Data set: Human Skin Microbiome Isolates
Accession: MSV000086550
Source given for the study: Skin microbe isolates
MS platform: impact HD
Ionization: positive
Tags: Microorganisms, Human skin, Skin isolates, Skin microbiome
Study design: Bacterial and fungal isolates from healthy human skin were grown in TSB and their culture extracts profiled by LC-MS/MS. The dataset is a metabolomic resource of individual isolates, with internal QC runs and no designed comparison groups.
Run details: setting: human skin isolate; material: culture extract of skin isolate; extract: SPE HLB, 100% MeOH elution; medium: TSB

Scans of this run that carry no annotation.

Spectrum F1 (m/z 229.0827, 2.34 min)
70.029 | 6
125.043 | 45
143.047 | 10
153.078 | 11
158.072 | 15
168.057 | 6
181.075 | 100
182.077 | 5
183.070 | 7

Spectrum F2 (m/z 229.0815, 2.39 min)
70.029 | 4
84.011 | 3
115.025 | 7
122.996 | 3
124.991 | 5
125.043 | 43
134.996 | 4
142.040 | 4
153.078 | 10
158.074 | 5
181.075 | 91
182.078 | 5
183.070 | 100
184.073 | 9
229.080 | 4

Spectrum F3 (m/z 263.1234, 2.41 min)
70.029 | 12
86.026 | 3
91.021 | 3
103.024 | 13
110.040 | 3
116.042 | 11
120.052 | 100
121.054 | 7
160.089 | 3
170.045 | 9

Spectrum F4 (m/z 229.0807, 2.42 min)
115.025 | 6
122.994 | 3
124.991 | 4
125.043 | 15
134.997 | 6
142.039 | 7
153.078 | 4
168.046 | 4
181.074 | 25
182.063 | 3
183.070 | 100
184.075 | 8
229.079 | 3

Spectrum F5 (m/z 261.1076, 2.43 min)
70.030 | 7
86.026 | 5
98.944 | 14
103.023 | 14
110.042 | 6
116.042 | 6
116.957 | 5
120.052 | 100
121.056 | 7
130.974 | 4
148.988 | 4
152.033 | 4
158.072 | 4
160.088 | 10
170.046 | 18
170.074 | 12
187.103 | 12
215.099 | 7

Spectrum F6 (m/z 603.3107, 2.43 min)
70.029 | 12
115.058 | 7
127.059 | 16
129.074 | 11
136.049 | 11
143.056 | 9
147.051 | 19
155.057 | 13
169.111 | 15
171.053 | 17
189.065 | 12
197.108 | 21
227.085 | 7
233.112 | 8
244.113 | 100
245.115 | 15
407.186 | 11
603.312 | 17

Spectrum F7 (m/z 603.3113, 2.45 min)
70.029 | 10
86.026 | 9
115.058 | 7
127.059 | 12
129.074 | 9
136.049 | 10
143.056 | 9
147.051 | 17
155.057 | 13
169.110 | 16
171.053 | 16
189.065 | 9
197.107 | 19
226.102 | 6
244.112 | 100
245.116 | 11
407.186 | 10
603.312 | 19

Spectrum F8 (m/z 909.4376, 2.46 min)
127.059 | 7
155.057 | 16
171.053 | 8
189.066 | 16
268.114 | 11
286.127 | 38
287.131 | 7
325.141 | 9
454.224 | 9
456.203 | 13
553.259 | 82
554.263 | 26
610.283 | 30
611.286 | 9
624.299 | 24
625.299 | 7
721.352 | 7
909.436 | 100

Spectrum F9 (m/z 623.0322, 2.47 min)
155.057 | 6
171.054 | 6
269.922 | 6
287.935 | 6
289.930 | 10
331.943 | 14
351.950 | 10
393.963 | 26
413.970 | 16
415.966 | 13
455.982 | 22
457.977 | 7
475.989 | 24
477.985 | 39
540.004 | 100
541.006 | 10
558.015 | 35
623.031 | 89

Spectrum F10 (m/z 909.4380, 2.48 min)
127.059 | 10
155.057 | 20
171.054 | 16
189.065 | 22
268.114 | 24
286.126 | 55
426.228 | 10
454.225 | 11
456.202 | 18
457.206 | 10
553.259 | 94
554.264 | 26
610.283 | 29
624.297 | 28
625.303 | 12
721.358 | 10
907.931 | 12
909.436 | 100

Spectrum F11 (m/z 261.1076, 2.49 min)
68.013 | 6
70.029 | 5
84.047 | 5
86.027 | 11
91.022 | 4
98.944 | 23
103.023 | 13
110.041 | 16
114.026 | 4
116.957 | 6
120.052 | 100
121.055 | 5
130.974 | 6
148.988 | 4
160.089 | 7
170.045 | 16
170.074 | 11
187.102 | 10

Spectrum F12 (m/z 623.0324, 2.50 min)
155.056 | 6
171.054 | 9
287.934 | 5
289.930 | 9
331.944 | 15
351.950 | 10
353.945 | 6
393.963 | 27
413.970 | 16
415.965 | 14
455.982 | 22
457.977 | 6
475.989 | 26
477.985 | 42
540.004 | 100
541.006 | 11
558.015 | 34
623.031 | 95

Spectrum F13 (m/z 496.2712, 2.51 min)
70.029 | 42
86.027 | 38
86.063 | 21
115.058 | 25
120.051 | 20
127.059 | 64
129.075 | 59
143.056 | 37
143.091 | 18
147.050 | 17
155.057 | 100
171.053 | 58
183.127 | 45
226.101 | 20
229.100 | 53
244.112 | 31
286.126 | 41
496.274 | 19

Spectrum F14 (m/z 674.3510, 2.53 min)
70.029 | 5
147.051 | 12
155.057 | 4
171.054 | 3
227.085 | 4
233.111 | 14
244.113 | 100
245.116 | 13
261.107 | 7
268.151 | 5
407.186 | 4
504.242 | 17
505.245 | 6

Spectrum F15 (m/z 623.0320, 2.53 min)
127.059 | 6
155.057 | 7
171.054 | 8
269.923 | 6
289.931 | 7
331.943 | 11
351.951 | 9
393.962 | 25
413.971 | 15
415.965 | 15
455.982 | 21
457.978 | 7
475.989 | 24
477.984 | 38
540.004 | 100
541.007 | 8
558.015 | 34
623.032 | 95

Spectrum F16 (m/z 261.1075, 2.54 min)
86.027 | 13
91.021 | 5
98.944 | 9
103.024 | 9
107.019 | 15
110.041 | 5
114.025 | 17
116.957 | 5
120.052 | 100
121.055 | 6
134.969 | 5
136.049 | 24
169.036 | 4
170.045 | 58
170.073 | 6
190.102 | 6
233.111 | 5
261.108 | 10

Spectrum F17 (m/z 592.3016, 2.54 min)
70.029 | 21
86.027 | 26
115.058 | 15
120.052 | 14
127.059 | 23
129.075 | 30
143.056 | 22
143.092 | 17
155.057 | 44
171.054 | 47
183.128 | 19
189.066 | 100
226.101 | 12
230.096 | 26
242.097 | 12
252.119 | 18
337.213 | 42
365.209 | 32

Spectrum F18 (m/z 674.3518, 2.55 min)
70.029 | 5
143.092 | 4
147.051 | 14
155.057 | 4
171.054 | 4
171.090 | 3
189.066 | 3
227.085 | 4
233.111 | 15
244.113 | 100
245.116 | 13
261.108 | 8
268.151 | 5
407.186 | 4
504.241 | 15
505.244 | 5

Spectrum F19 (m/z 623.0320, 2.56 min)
127.059 | 5
129.075 | 5
155.057 | 7
171.053 | 8
289.930 | 6
331.942 | 12
351.951 | 9
393.963 | 24
413.969 | 15
415.966 | 12
455.983 | 20
457.978 | 7
475.989 | 24
477.985 | 35
540.004 | 100
541.006 | 9
558.015 | 31
623.031 | 90

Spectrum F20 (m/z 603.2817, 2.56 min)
70.029 | 27
86.027 | 16
127.059 | 16
129.075 | 27
130.023 | 17
143.056 | 17
147.051 | 50
155.057 | 27
171.054 | 58
183.128 | 100
184.131 | 17
211.125 | 42
219.062 | 27
247.059 | 26
260.145 | 25
344.117 | 18
357.204 | 66
358.206 | 15

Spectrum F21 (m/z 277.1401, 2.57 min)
84.047 | 3
86.063 | 4
91.021 | 16
107.019 | 72
114.013 | 4
114.062 | 5
119.021 | 20
120.052 | 9
121.036 | 9
126.063 | 4
135.041 | 4
136.049 | 100
137.052 | 5
147.018 | 5
148.051 | 6
171.090 | 14
204.119 | 19
232.115 | 4

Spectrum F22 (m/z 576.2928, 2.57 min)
70.029 | 36
86.027 | 39
86.063 | 28
115.057 | 27
120.052 | 29
127.059 | 42
129.075 | 71
136.049 | 25
143.056 | 34
143.092 | 35
155.057 | 51
159.052 | 31
171.054 | 100
187.050 | 30
189.066 | 44
242.096 | 40
358.691 | 65
370.200 | 27

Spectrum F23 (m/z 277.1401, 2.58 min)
86.063 | 5
91.022 | 18
98.944 | 4
107.019 | 72
108.022 | 4
114.062 | 5
119.020 | 22
120.053 | 7
121.036 | 8
126.064 | 5
135.040 | 3
136.049 | 100
137.051 | 5
148.050 | 4
171.090 | 17
204.117 | 16
232.113 | 4
249.144 | 3

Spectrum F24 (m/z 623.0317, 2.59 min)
127.059 | 5
155.056 | 7
171.054 | 8
289.929 | 7
331.943 | 12
351.950 | 9
353.946 | 6
393.962 | 21
413.969 | 13
415.965 | 13
455.982 | 21
457.977 | 6
475.989 | 22
477.984 | 41
540.003 | 100
541.006 | 9
558.015 | 32
623.031 | 93

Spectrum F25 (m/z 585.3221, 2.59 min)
70.029 | 27
86.027 | 17
86.063 | 14
115.057 | 21
127.059 | 26
129.075 | 22
143.056 | 18
155.057 | 31
169.110 | 22
171.054 | 54
189.066 | 23
197.108 | 30
198.104 | 19
226.101 | 100
325.175 | 21
339.192 | 23
486.252 | 41
585.323 | 28

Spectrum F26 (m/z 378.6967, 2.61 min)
70.029 | 39
84.047 | 37
86.063 | 16
110.041 | 97
120.052 | 37
129.075 | 90
166.037 | 33
209.072 | 21
223.137 | 16
226.102 | 18
234.106 | 19
235.102 | 15
243.071 | 33
244.112 | 15
251.134 | 50
263.124 | 100
264.126 | 16
377.139 | 15

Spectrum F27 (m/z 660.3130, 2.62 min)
70.029 | 41
86.027 | 37
115.058 | 41
116.041 | 32
120.052 | 34
127.059 | 63
129.075 | 59
143.056 | 34
155.057 | 89
171.054 | 100
183.127 | 84
189.066 | 64
226.101 | 31
242.097 | 32
244.114 | 39
268.115 | 33
658.325 | 68
660.311 | 71

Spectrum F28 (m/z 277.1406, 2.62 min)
70.029 | 56
84.011 | 34
86.063 | 18
91.022 | 7
103.024 | 10
107.018 | 31
119.021 | 12
120.052 | 100
130.023 | 30
136.049 | 53
147.051 | 18
166.063 | 9
169.111 | 28
171.090 | 7
183.128 | 36
211.125 | 22
227.086 | 9
244.111 | 9

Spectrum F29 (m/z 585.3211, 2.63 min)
70.029 | 45
86.026 | 42
115.057 | 36
120.052 | 27
127.059 | 38
129.075 | 47
143.056 | 36
143.092 | 30
155.057 | 60
169.110 | 16
171.053 | 100
183.129 | 17
189.066 | 34
226.101 | 49
242.098 | 20
270.131 | 26
341.171 | 15
416.209 | 16

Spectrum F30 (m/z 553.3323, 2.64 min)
70.029 | 7
127.059 | 4
129.074 | 4
130.023 | 4
147.051 | 23
155.057 | 4
169.111 | 5
171.053 | 5
183.127 | 20
197.108 | 4
211.125 | 27
212.127 | 4
227.085 | 7
244.113 | 100
245.116 | 15
310.201 | 4
553.331 | 8

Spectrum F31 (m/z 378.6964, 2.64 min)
70.030 | 31
84.047 | 33
86.063 | 15
110.041 | 88
120.052 | 36
129.075 | 98
166.038 | 41
176.097 | 12
209.073 | 18
223.137 | 27
226.101 | 23
234.108 | 24
235.104 | 18
244.112 | 16
251.134 | 37
263.124 | 100
264.128 | 15
364.165 | 11

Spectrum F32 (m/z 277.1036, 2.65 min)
70.029 | 12
84.011 | 22
86.063 | 6
98.943 | 4
103.023 | 7
107.018 | 3
120.052 | 100
121.056 | 8
130.023 | 7
147.051 | 3
166.063 | 12
169.109 | 4
183.128 | 7
186.069 | 6
211.125 | 6

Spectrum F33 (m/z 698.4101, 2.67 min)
70.029 | 13
155.057 | 18
171.054 | 19
171.090 | 12
183.127 | 44
189.066 | 12
211.125 | 53
217.100 | 65
226.100 | 13
268.151 | 24
294.167 | 21
312.180 | 100
313.183 | 20
318.154 | 40
383.221 | 16
482.293 | 23
528.300 | 46
529.304 | 15

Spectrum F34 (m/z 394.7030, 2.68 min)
70.029 | 26
84.011 | 34
86.063 | 59
102.024 | 54
112.058 | 28
120.052 | 24
129.076 | 25
132.075 | 70
166.063 | 19
197.108 | 47
227.085 | 17
241.113 | 81
243.118 | 49
258.140 | 27
269.109 | 51
281.099 | 27
286.136 | 100
371.232 | 75

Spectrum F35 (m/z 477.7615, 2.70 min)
70.029 | 29
86.063 | 48
115.057 | 15
127.059 | 26
129.075 | 41
133.033 | 46
155.057 | 80
157.110 | 44
171.054 | 26
171.090 | 20
183.128 | 73
211.125 | 18
226.137 | 17
240.155 | 15
252.118 | 36
268.151 | 16
337.212 | 100
365.209 | 61

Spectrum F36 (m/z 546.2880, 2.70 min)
70.029 | 22
86.026 | 10
116.041 | 13
120.052 | 9
127.059 | 18
129.075 | 15
136.049 | 14
143.056 | 12
143.092 | 16
155.057 | 14
171.054 | 22
171.089 | 12
189.066 | 10
233.111 | 100
234.114 | 18
261.108 | 45
279.120 | 20
376.179 | 14

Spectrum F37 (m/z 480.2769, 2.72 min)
70.029 | 12
86.063 | 4
116.042 | 4
127.059 | 20
155.057 | 100
156.060 | 10
183.128 | 61
184.131 | 9
211.125 | 9
240.154 | 19
252.118 | 24
253.121 | 4
268.151 | 7
337.213 | 44
338.215 | 11
365.209 | 16
366.211 | 4
480.278 | 4

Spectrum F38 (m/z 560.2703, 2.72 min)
70.029 | 19
86.026 | 12
86.063 | 11
115.057 | 10
120.052 | 21
127.059 | 12
129.075 | 15
141.076 | 29
143.055 | 12
155.057 | 17
169.074 | 40
171.054 | 21
189.067 | 10
211.126 | 10
217.114 | 11
244.113 | 8
245.097 | 100
246.101 | 14

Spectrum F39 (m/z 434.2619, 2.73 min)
70.030 | 16
84.047 | 13
120.052 | 13
129.075 | 47
130.023 | 12
141.076 | 9
147.051 | 42
169.110 | 10
171.054 | 10
216.116 | 19
227.084 | 12
244.113 | 100
245.114 | 15
247.095 | 19
297.179 | 9
302.136 | 11
315.190 | 11
428.281 | 17

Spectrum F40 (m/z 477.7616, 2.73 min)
70.029 | 9
116.042 | 5
127.059 | 9
155.057 | 90
156.060 | 5
183.128 | 75
184.130 | 6
211.125 | 17
224.122 | 5
240.154 | 25
252.118 | 41
253.121 | 5
268.151 | 14
337.213 | 100
338.216 | 13
365.209 | 55
366.212 | 8
383.221 | 4

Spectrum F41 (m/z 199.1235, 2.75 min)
70.028 | 6
72.045 | 6
84.011 | 100
88.080 | 4
98.028 | 6
98.945 | 22
111.997 | 5
116.958 | 9
124.084 | 12
130.038 | 7
132.930 | 4
134.970 | 5
150.945 | 5
153.043 | 9
154.049 | 16
169.111 | 4
197.105 | 3

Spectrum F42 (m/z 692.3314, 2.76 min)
70.029 | 37
86.027 | 33
115.058 | 22
120.052 | 44
127.059 | 37
129.075 | 47
143.056 | 34
155.057 | 54
171.054 | 75
177.080 | 34
183.127 | 21
187.050 | 25
189.066 | 100
205.078 | 29
226.101 | 22
300.107 | 22
402.196 | 20
476.245 | 27

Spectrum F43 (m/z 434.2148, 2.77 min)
70.029 | 28
84.047 | 18
110.041 | 62
120.052 | 21
129.075 | 76
166.038 | 9
176.096 | 15
217.115 | 8
226.101 | 16
235.101 | 9
244.112 | 12
251.135 | 14
263.124 | 100
264.128 | 14
302.135 | 10
337.140 | 9
355.152 | 10
434.215 | 11

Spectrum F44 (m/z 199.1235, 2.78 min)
70.028 | 17
71.050 | 8
72.046 | 5
84.011 | 100
85.014 | 6
98.943 | 18
100.045 | 6
116.955 | 11
124.084 | 16
130.038 | 7
132.933 | 9
134.971 | 9
141.112 | 6
150.944 | 6
154.049 | 36
155.052 | 4
169.111 | 12
197.107 | 12

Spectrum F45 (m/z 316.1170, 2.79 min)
84.011 | 16
86.063 | 6
118.037 | 13
120.054 | 9
125.043 | 11
130.038 | 44
132.054 | 25
136.050 | 12
144.017 | 13
144.056 | 16
146.035 | 65
159.068 | 28
169.054 | 9
170.037 | 25
188.049 | 100
189.052 | 6
225.084 | 16
270.110 | 10

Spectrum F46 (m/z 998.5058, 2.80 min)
229.083 | 5
342.174 | 6
369.168 | 4
402.227 | 3
498.270 | 6
521.269 | 5
597.268 | 10
598.271 | 3
630.329 | 15
631.332 | 5
682.361 | 5
710.356 | 20
711.359 | 6
767.379 | 3
866.448 | 13
867.449 | 6
981.476 | 7
998.504 | 100

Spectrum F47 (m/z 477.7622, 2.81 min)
70.029 | 54
86.063 | 81
115.058 | 27
120.052 | 24
129.075 | 48
133.034 | 81
155.057 | 22
157.109 | 100
171.053 | 34
181.075 | 56
183.127 | 22
198.103 | 20
209.072 | 46
217.100 | 53
226.102 | 59
226.137 | 21
229.137 | 54
314.159 | 52

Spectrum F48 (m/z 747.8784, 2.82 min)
86.027 | 13
86.063 | 11
127.059 | 16
129.075 | 20
143.055 | 16
155.057 | 31
171.054 | 62
186.101 | 12
189.066 | 65
226.100 | 13
286.126 | 14
302.122 | 100
303.126 | 20
359.147 | 40
463.224 | 12
739.367 | 30
740.370 | 15
747.877 | 36

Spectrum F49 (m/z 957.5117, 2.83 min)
115.057 | 4
217.100 | 9
226.101 | 15
314.159 | 100
315.162 | 16
323.160 | 5
406.201 | 7
408.255 | 4
434.197 | 26
435.200 | 7
436.250 | 10
524.307 | 7
531.253 | 11
532.259 | 3
616.344 | 10
617.349 | 4
644.340 | 18
645.345 | 7

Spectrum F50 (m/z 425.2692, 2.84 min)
70.030 | 31
86.062 | 25
110.041 | 14
116.043 | 21
120.052 | 31
127.060 | 13
129.074 | 14
130.974 | 31
148.988 | 19
155.057 | 30
169.111 | 92
171.055 | 12
183.127 | 100
197.108 | 47
211.125 | 98
215.120 | 31
217.116 | 16
310.201 | 14

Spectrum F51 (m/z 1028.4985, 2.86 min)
183.128 | 10
211.125 | 9
212.084 | 36
309.143 | 13
316.137 | 9
394.237 | 11
414.192 | 9
422.233 | 28
502.247 | 100
503.251 | 24
527.244 | 11
624.299 | 10
713.349 | 97
714.351 | 38
715.357 | 9
737.385 | 23
881.441 | 9
1028.497 | 80

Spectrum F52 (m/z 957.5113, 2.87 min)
171.054 | 5
189.066 | 6
217.099 | 10
226.101 | 21
229.137 | 5
314.159 | 100
315.162 | 18
323.161 | 6
406.202 | 7
414.193 | 5
434.198 | 24
436.250 | 10
512.268 | 7
524.306 | 8
531.253 | 12
616.346 | 11
644.341 | 18
645.342 | 7

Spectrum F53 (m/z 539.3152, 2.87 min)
70.029 | 38
86.026 | 23
86.063 | 33
120.053 | 26
127.059 | 45
129.074 | 29
143.056 | 25
155.057 | 100
169.111 | 24
171.055 | 41
183.128 | 73
226.137 | 37
254.134 | 43
268.151 | 23
272.146 | 38
329.172 | 43
427.249 | 26
539.315 | 64

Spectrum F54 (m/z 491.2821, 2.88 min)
70.029 | 21
116.041 | 5
120.052 | 6
129.075 | 6
136.049 | 54
137.052 | 5
183.127 | 6
229.137 | 100
230.140 | 15
235.126 | 15
236.130 | 4
244.112 | 5
245.112 | 10

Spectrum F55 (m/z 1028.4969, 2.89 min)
155.057 | 43
171.054 | 40
189.066 | 74
212.083 | 49
226.101 | 36
244.112 | 40
268.115 | 30
285.143 | 29
286.129 | 29
385.201 | 31
414.189 | 63
415.189 | 30
422.234 | 32
502.246 | 97
503.251 | 34
713.346 | 100
714.349 | 47
1028.494 | 89

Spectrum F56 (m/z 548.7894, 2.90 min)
70.029 | 33
86.027 | 26
86.062 | 38
110.040 | 24
127.059 | 24
129.074 | 35
143.092 | 37
155.058 | 26
171.054 | 57
189.065 | 27
199.087 | 37
316.174 | 45
346.143 | 30
395.222 | 28
413.231 | 85
446.211 | 28
474.205 | 100
475.209 | 33

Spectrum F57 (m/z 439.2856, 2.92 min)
70.029 | 22
86.063 | 12
98.029 | 8
120.052 | 3
126.027 | 11
129.075 | 6
167.094 | 3
169.110 | 6
183.127 | 23
195.092 | 6
197.107 | 5
211.125 | 14
229.137 | 100
230.140 | 14
263.124 | 4
326.161 | 4
326.196 | 68
327.198 | 13

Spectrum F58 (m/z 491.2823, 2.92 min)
70.029 | 10
84.047 | 4
116.041 | 4
120.052 | 21
127.058 | 3
129.075 | 6
136.049 | 9
154.049 | 5
155.057 | 3
169.110 | 3
171.054 | 4
183.127 | 7
217.115 | 9
229.136 | 13
230.139 | 4
245.112 | 100
246.115 | 13
266.097 | 3

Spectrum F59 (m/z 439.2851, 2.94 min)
70.029 | 23
84.046 | 4
86.063 | 10
98.029 | 9
120.052 | 5
126.027 | 10
129.075 | 8
169.110 | 8
183.128 | 21
195.092 | 5
197.108 | 5
211.125 | 14
229.137 | 100
230.140 | 15
263.124 | 4
326.196 | 61
327.198 | 13

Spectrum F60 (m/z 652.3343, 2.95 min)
70.029 | 12
86.027 | 6
86.063 | 7
129.075 | 5
136.049 | 21
155.057 | 6
171.054 | 7
183.128 | 24
189.066 | 5
211.125 | 34
212.127 | 5
233.111 | 13
261.109 | 10
279.120 | 100
280.123 | 18
374.198 | 11
442.191 | 10
652.333 | 14
